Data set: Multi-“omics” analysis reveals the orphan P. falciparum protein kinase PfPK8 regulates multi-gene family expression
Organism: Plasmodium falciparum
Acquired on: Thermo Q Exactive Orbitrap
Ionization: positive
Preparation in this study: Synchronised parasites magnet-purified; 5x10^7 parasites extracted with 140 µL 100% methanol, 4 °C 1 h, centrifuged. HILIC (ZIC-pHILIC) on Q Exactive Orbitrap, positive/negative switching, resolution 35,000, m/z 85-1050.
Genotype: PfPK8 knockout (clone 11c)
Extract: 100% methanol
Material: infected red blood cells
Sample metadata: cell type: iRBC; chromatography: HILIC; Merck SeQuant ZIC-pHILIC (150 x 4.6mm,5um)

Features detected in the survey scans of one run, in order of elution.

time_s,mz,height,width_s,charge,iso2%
7,724.570,2.1e5,20,-,-
15,879.818,1.7e5,47,1,-
28,340.225,2.4e5,49,-,-
28,453.291,1.1e5,9,-,-
30,100.112,1.4e5,21,-,-
35,340.216,4.1e5,15,-,-
43,340.716,1.5e5,25,-,-
57,276.728,1.0e6,214,-,-
61,340.303,3.7e5,16,-,-
65,340.316,1.4e5,5,-,-
72,340.315,1.3e5,7,-,-
76,340.303,3.6e5,20,2,-
77,340.204,1.9e5,12,2,-
77,453.411,1.7e5,23,-,-
77,100.112,1.2e5,31,-,-
88,340.225,2.8e5,42,-,-
98,100.112,1.5e5,19,-,-
99,347.249,1.1e5,24,-,-
111,340.204,1.6e5,26,-,-
117,190.107,1.4e5,90,-,-
118,130.966,3.3e5,7,-,-
118,132.965,1.8e5,5,-,-
118,161.081,1.1e5,56,-,-
125,340.303,3.4e5,48,1,-
126,100.112,1.1e5,14,-,-
136,340.225,2.1e5,13,-,-
138,100.112,1.1e5,11,-,-
141,101.071,3.7e5,139,-,-
141,340.294,2.1e5,15,-,-
144,227.677,2.0e5,6,-,-
144,100.112,1.5e5,9,-,-
144,873.772,1.2e5,18,-,-
144,340.328,1.2e5,4,-,-
144,374.236,1.1e5,138,-,-
145,343.306,1.4e5,35,1,-
148,300.779,1.0e5,10,-,-
150,227.199,1.1e5,24,-,-
158,340.203,1.9e5,30,2,-
158,100.112,1.2e5,20,-,-
160,130.050,2.4e5,59,-,-
